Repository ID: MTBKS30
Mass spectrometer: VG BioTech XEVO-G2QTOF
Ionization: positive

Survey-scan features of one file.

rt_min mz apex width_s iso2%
1.83 200.053 1.3e2 8 -
1.84 181.056 2.1e2 7 -
1.84 98.984 1.5e2 19 -
1.84 244.080 1.4e2 5 -
1.84 227.089 1.3e2 13 -
1.85 352.138 4.2e2 5 -
1.85 167.069 2.9e2 5 -
1.85 174.078 2.1e2 7 -
1.85 415.209 2.1e2 5 -
1.85 157.048 1.7e2 5 -
1.85 268.108 1.3e2 8 -
1.89 206.101 4.1e2 5 -
1.89 271.151 1.6e2 7 -
1.90 146.166 3.4e2 5 -
1.90 182.982 2.0e2 10 -
1.90 143.030 1.8e2 5 -
1.90 164.069 1.8e2 7 -
1.90 154.048 1.6e2 6 -
1.90 212.052 1.6e2 3 -
1.90 322.144 1.5e2 15 -
1.90 198.111 1.3e2 5 -
1.90 111.011 1.1e2 7 -
1.91 188.128 4.6e2 8 -
1.91 171.990 2.2e2 8 -
1.91 283.125 1.2e2 5 -
1.91 284.085 1.1e2 3 -
1.92 256.160 2.4e2 7 -
1.92 115.039 2.4e2 7 -
1.92 364.229 2.2e2 4 -
1.92 143.033 1.7e2 6 -
1.92 267.130 1.5e2 3 -
1.92 356.123 1.5e2 3 -
1.93 152.056 4.9e2 6 -
1.93 125.064 3.5e2 9 -
1.93 284.100 3.3e2 3 -
1.93 182.985 2.9e2 4 -
1.93 205.067 2.0e2 5 -
1.94 341.134 4.7e2 3 -
1.94 139.038 2.8e2 8 -
1.94 348.130 1.4e2 3 -
1.95 181.049 4.1e2 6 -
1.95 188.091 3.1e2 6 -
1.95 148.057 2.7e2 8 -
1.95 151.038 2.0e2 10 -
1.95 492.109 1.6e2 8 -
1.95 306.167 1.5e2 3 -
1.95 147.078 1.2e2 8 -
1.96 186.073 2.6e2 3 -
1.96 166.551 2.3e2 8 -
1.96 138.054 1.6e2 3 -
1.96 474.115 1.4e2 3 -
1.96 291.954 1.4e2 7 -
1.96 296.126 1.2e2 3 -
1.96 160.104 1.2e2 4 -
1.96 184.063 4.3e2 5 -
1.96 220.065 2.2e2 6 -
1.96 436.131 1.4e2 7 -
1.96 385.119 1.2e2 8 -
1.98 302.086 4.6e2 6 -
1.98 163.061 4.5e2 8 -
1.98 298.185 4.2e2 5 -
1.98 158.116 3.2e2 5 -
1.98 146.055 3.0e2 4 -
1.98 97.028 2.4e2 7 -
1.98 275.110 2.1e2 7 -
1.98 306.050 1.7e2 8 -
1.98 217.112 1.6e2 6 -
1.99 259.074 4.4e2 13 -
1.99 306.038 4.0e2 8 -
1.99 137.060 3.7e2 9 -
1.99 129.102 3.5e2 5 -
1.99 260.061 2.1e2 6 -
1.99 349.089 1.2e2 6 -
2.02 211.060 4.7e2 7 -
2.02 186.955 3.0e2 10 -
2.02 422.110 2.1e2 6 -
2.02 123.045 2.1e2 6 -
2.02 157.015 1.1e2 11 -
2.03 353.138 4.2e2 9 -
2.03 185.093 1.8e2 5 -
2.03 131.071 1.6e2 12 -
2.03 113.961 1.4e2 12 -
2.05 306.100 4.0e2 4 -
2.05 455.659 3.9e2 14 -
2.05 383.146 2.0e2 4 -
2.05 325.114 1.9e2 7 -
2.05 322.127 1.4e2 6 -
2.05 204.064 1.3e2 4 -
2.05 229.151 1.3e2 5 -
2.05 211.099 1.2e2 7 -
2.05 455.153 1.1e2 8 -
2.06 462.231 4.3e2 4 -
2.06 127.039 4.2e2 11 -
2.06 85.028 2.1e2 5 -
2.06 158.563 1.4e2 3 -
2.06 129.136 1.1e2 11 -
2.08 400.145 3.7e2 5 -
2.08 229.106 2.5e2 4 -
2.08 351.104 2.3e2 9 -
2.08 339.068 1.6e2 4 -
2.08 288.108 1.3e2 7 -
2.09 146.166 3.6e2 8 -
2.09 456.152 2.7e2 9 -
2.09 283.092 2.1e2 2 -
2.09 333.087 1.5e2 4 -
2.09 292.202 1.3e2 6 -
2.10 146.163 3.9e2 8 -
2.10 307.132 3.6e2 6 -
2.10 233.979 2.3e2 4 -
2.10 604.226 2.3e2 8 -
2.11 286.139 3.8e2 7 -
2.11 349.076 2.2e2 4 -
2.11 372.141 1.9e2 6 -
2.11 109.028 1.8e2 6 -
2.12 455.652 4.3e2 21 -
2.12 200.093 4.1e2 4 -
2.12 209.046 3.1e2 6 -
2.12 141.055 2.4e2 7 -
2.12 397.195 1.4e2 6 -
2.12 142.567 1.2e2 10 -
2.12 139.004 1.2e2 4 -
2.15 181.048 4.4e2 5 -
2.15 150.074 4.0e2 3 -
2.15 619.207 2.9e2 8 -
2.15 182.118 2.7e2 4 -
2.15 128.950 1.9e2 9 -
2.15 324.101 1.5e2 5 -
2.15 506.141 1.3e2 5 -
2.16 197.043 4.7e2 3 -
2.16 225.086 4.4e2 8 -
2.16 147.064 4.4e2 4 -
2.16 357.238 4.1e2 5 -
2.16 139.039 3.9e2 12 -
2.16 977.350 3.9e2 5 -
2.16 161.024 2.5e2 3 -
2.16 214.109 1.7e2 5 -
2.16 621.228 1.3e2 7 -
2.16 145.027 1.2e2 5 -
2.17 426.025 4.0e2 3 -
2.17 157.048 3.9e2 12 -
2.17 345.149 3.1e2 5 -
2.17 179.032 2.9e2 5 -
2.17 443.161 2.6e2 3 -
2.17 390.138 2.4e2 5 -
2.17 350.101 2.0e2 6 -
2.17 438.137 1.6e2 7 -
2.17 799.131 1.5e2 2 -
2.17 337.086 1.1e2 6 -
2.18 353.088 4.8e2 5 -
2.18 350.085 2.9e2 7 -
2.18 796.107 2.3e2 3 -
2.18 438.150 1.9e2 8 -
2.18 313.088 1.7e2 5 -
2.18 89.505 1.5e2 10 -
2.18 111.045 1.5e2 6 -
2.18 129.055 1.4e2 16 -
2.18 455.147 1.1e2 3 -
2.21 678.184 1.8e2 8 -
2.21 129.021 1.3e2 15 -
2.21 154.988 1.1e2 8 -
2.22 125.567 2.3e2 5 -
2.22 623.257 1.7e2 5 -
2.22 89.107 1.7e2 3 -
2.23 178.049 3.8e2 3 -
2.23 123.044 3.5e2 3 -
2.23 247.129 3.2e2 4 -
2.23 138.055 1.8e2 16 -
2.23 283.122 1.1e2 9 -
2.24 149.024 2.2e2 6 -
2.24 456.144 1.4e2 8 -
2.24 303.086 1.1e2 8 -
2.25 251.110 2.2e2 5 -
2.25 676.176 1.6e2 9 -
2.25 113.965 1.2e2 5 -
2.29 165.052 2.9e2 7 -
2.29 157.085 2.1e2 7 -
2.29 177.054 2.1e2 5 -
2.29 458.165 1.7e2 8 -
2.30 138.091 3.9e2 4 -
2.30 121.065 3.2e2 5 -
2.30 323.214 1.3e2 4 -
2.31 237.088 4.9e2 4 -
2.31 361.136 4.9e2 2 -
2.31 337.139 1.9e2 3 -
2.32 603.217 4.2e2 8 -
2.32 186.956 2.9e2 10 -
2.32 148.059 2.1e2 13 -
2.32 147.931 1.1e2 6 -
2.33 250.095 4.1e2 5 -
2.33 322.209 3.7e2 12 -
2.33 554.183 3.4e2 8 -
2.33 289.083 2.7e2 10 -
2.33 307.137 2.2e2 12 -
2.33 308.091 2.1e2 12 -
2.33 181.072 1.6e2 6 -
2.33 429.168 1.5e2 7 -
2.33 146.164 1.1e2 12 -
2.35 308.200 2.0e2 8 -
2.35 129.016 1.9e2 6 -
2.35 162.571 1.8e2 8 -
2.35 609.128 1.2e2 6 -
2.36 280.109 4.0e2 7 -
2.36 554.193 3.9e2 7 -
2.36 355.152 3.4e2 10 -
2.36 428.177 2.8e2 3 -
2.36 570.186 2.2e2 6 -
2.36 281.096 2.2e2 7 -
2.36 182.570 1.9e2 3 -
2.36 171.995 1.2e2 11 -
2.38 355.155 3.9e2 9 -
2.38 385.116 3.8e2 6 -
2.38 423.128 3.5e2 8 -
2.41 139.038 3.9e2 8 -
2.41 620.252 3.3e2 5 -
2.43 371.097 2.3e2 5 -
2.43 137.022 2.0e2 5 -
2.44 265.116 4.9e2 3 -
2.44 126.075 3.0e2 3 -
2.44 283.125 2.5e2 8 -
2.44 155.039 2.2e2 10 -
2.44 341.157 1.5e2 4 -
2.44 89.108 1.3e2 7 -
2.44 202.101 1.3e2 8 -
2.47 660.164 4.7e2 7 -
2.47 355.101 4.3e2 12 -
2.47 603.227 3.5e2 5 -
2.47 158.081 2.9e2 8 -
2.47 658.153 2.4e2 5 -
2.48 167.071 2.4e2 5 -
2.49 660.182 2.7e2 5 -
2.49 143.071 2.4e2 7 -
2.49 427.174 1.8e2 6 -
2.51 159.028 3.3e2 4 -
2.51 398.184 3.0e2 6 -
2.51 275.014 2.5e2 4 -
2.51 658.174 2.2e2 7 -
2.51 361.692 2.0e2 5 -
2.51 319.077 1.3e2 6 -
2.52 147.045 3.9e2 5 -
2.55 141.959 3.1e2 24 -
2.55 110.023 2.3e2 5 -
2.56 127.038 2.1e2 4 -
2.56 111.020 1.9e2 7 -
2.56 178.053 1.2e2 4 -
2.56 195.064 4.9e2 3 -
2.56 199.059 4.9e2 5 -
2.56 387.149 2.1e2 7 -
2.56 709.187 1.6e2 7 -
2.56 147.930 1.5e2 5 -
2.56 308.117 1.1e2 5 -
2.58 213.077 4.6e2 3 -
2.58 155.069 3.3e2 5 -
2.58 600.190 2.4e2 4 -
2.58 162.040 2.0e2 3 -
2.58 121.064 1.5e2 8 -
2.58 350.062 1.5e2 4 -
2.58 270.204 1.4e2 4 -
2.58 169.121 1.3e2 4 -
2.58 332.123 1.3e2 4 -
2.58 449.168 1.2e2 7 -
2.58 151.078 1.2e2 4 -
2.58 393.121 1.1e2 4 -
2.59 135.101 4.9e2 3 -
2.59 313.091 1.9e2 7 -
2.59 412.148 1.3e2 9 -
2.60 182.985 3.7e2 17 -
2.60 456.719 1.6e2 7 -
2.60 113.059 1.1e2 7 -
2.61 373.191 4.7e2 3 -
2.61 148.060 2.7e2 4 -
2.61 384.150 2.1e2 3 -
2.61 85.029 1.2e2 11 -
2.61 429.143 1.9e2 3 -
2.61 296.596 1.4e2 3 -
2.61 169.085 1.3e2 10 -
2.62 155.034 4.2e2 2 -
2.62 115.075 3.6e2 3 -
2.62 154.989 1.7e2 34 -
2.62 127.074 1.6e2 5 -
2.62 710.218 1.5e2 5 -
2.62 438.189 1.5e2 5 -
2.62 128.950 1.5e2 13 -
2.62 99.080 2.3e2 3 -
2.62 249.124 2.1e2 8 -
2.62 171.993 2.1e2 19 -
2.62 145.086 1.8e2 3 -
2.62 321.146 1.8e2 3 -
2.62 130.053 1.5e2 9 -
2.62 182.079 1.4e2 5 -
2.62 127.037 1.3e2 3 -
2.62 456.126 1.2e2 13 -
2.62 539.189 1.2e2 5 -
2.63 174.079 3.0e2 2 -
2.63 474.104 2.8e2 6 -
2.63 370.001 2.3e2 1 -
2.63 127.077 1.8e2 2 -
2.63 143.107 1.5e2 3 -
2.64 603.223 1.9e2 7 -
2.64 181.084 1.9e2 5 -
2.64 145.049 1.4e2 3 -
2.64 519.167 1.2e2 5 -
2.64 111.018 1.1e2 9 -
2.64 89.504 1.1e2 17 -
2.65 137.059 4.6e2 11 -
2.65 224.128 4.4e2 4 -
2.65 519.141 2.2e2 6 -
2.65 652.244 2.0e2 6 -
2.65 357.121 1.7e2 8 -
2.65 186.074 1.4e2 9 -
2.65 437.146 1.2e2 6 -
2.66 804.156 2.0e2 11 -
2.66 455.154 1.3e2 4 -
2.69 341.071 4.6e2 8 -
2.69 735.647 3.8e2 6 -
2.69 518.130 3.4e2 6 -
2.69 706.180 3.3e2 6 -
2.69 619.257 3.2e2 5 -
2.69 763.109 3.1e2 10 -
2.69 724.190 3.0e2 16 -
2.69 181.049 2.9e2 15 -
2.69 243.088 2.8e2 6 -
2.69 151.074 1.5e2 5 -
2.71 164.041 4.5e2 5 -
2.71 353.082 2.0e2 5 -
2.71 726.249 1.2e2 18 -
2.73 110.020 4.1e2 12 -
2.73 186.953 2.7e2 3 -
2.73 723.168 2.0e2 9 -
2.74 808.129 4.4e2 5 -
2.74 590.248 2.6e2 9 -
2.76 727.217 5.0e2 7 -
2.76 402.576 4.9e2 7 -
2.76 808.107 4.6e2 10 -
2.76 747.162 4.5e2 18 -
2.76 662.188 4.3e2 8 -
2.76 718.119 3.1e2 4 -
2.76 139.038 2.0e2 9 -
2.76 711.642 1.9e2 9 -
2.76 113.963 1.3e2 11 -
2.78 692.193 4.0e2 10 -
2.78 537.167 2.8e2 6 -
2.78 389.102 1.5e2 8 -
2.78 157.050 1.2e2 11 -
2.82 274.101 2.2e2 8 -
2.82 606.234 1.3e2 13 -
2.84 454.171 2.3e2 5 -
2.84 603.151 1.6e2 10 -
2.86 735.160 1.7e2 7 -
2.86 153.127 1.2e2 37 -
2.86 959.321 1.1e2 9 -
2.87 1416.372 3.9e2 4 -
2.87 736.659 3.7e2 7 -
2.87 487.123 3.7e2 14 -
2.87 147.078 2.4e2 12 -
2.87 139.112 1.6e2 7 -
2.87 712.185 1.4e2 16 -
2.87 344.114 1.3e2 9 -
2.89 437.139 4.1e2 6 -
2.89 177.050 4.0e2 11 -
2.89 225.108 3.6e2 8 -
2.89 482.167 3.2e2 6 -
2.89 748.160 2.3e2 7 -
2.89 195.066 1.3e2 15 -
2.90 747.144 4.3e2 9 -
2.90 706.164 3.5e2 16 -
2.90 1419.413 2.6e2 9 -
2.90 689.164 2.6e2 6 -
2.90 339.050 2.4e2 7 -
2.90 130.049 2.3e2 8 -
2.90 690.177 1.9e2 9 -
2.90 1090.248 1.6e2 9 -
2.92 403.071 2.5e2 5 -
2.92 189.090 1.4e2 8 -
2.95 414.179 2.5e2 6 -
2.95 205.121 2.0e2 15 -
2.95 536.152 1.4e2 6 -
2.95 155.107 1.4e2 18 -
2.97 151.075 2.9e2 10 -
2.97 369.117 2.0e2 7 -
2.97 111.021 2.0e2 8 -
2.97 223.133 2.0e2 6 -
2.97 165.090 1.6e2 8 -
2.97 199.989 1.1e2 7 -
2.98 654.216 2.4e2 3 -
2.98 186.956 1.6e2 11 -
2.99 213.110 2.3e2 7 -
2.99 306.121 2.2e2 5 -
2.99 531.152 1.6e2 5 -
2.99 167.103 1.2e2 6 -
2.99 153.053 3.3e2 3 -
2.99 323.129 3.1e2 8 -
2.99 292.111 2.6e2 5 -
2.99 661.199 2.5e2 7 -
3.00 130.964 3.1e2 8 -
3.00 139.037 2.3e2 3 -
3.00 518.127 1.8e2 4 -
3.01 535.137 3.4e2 7 -
3.01 207.062 2.5e2 8 -
3.01 130.160 2.4e2 2 -
3.01 141.959 2.1e2 16 -
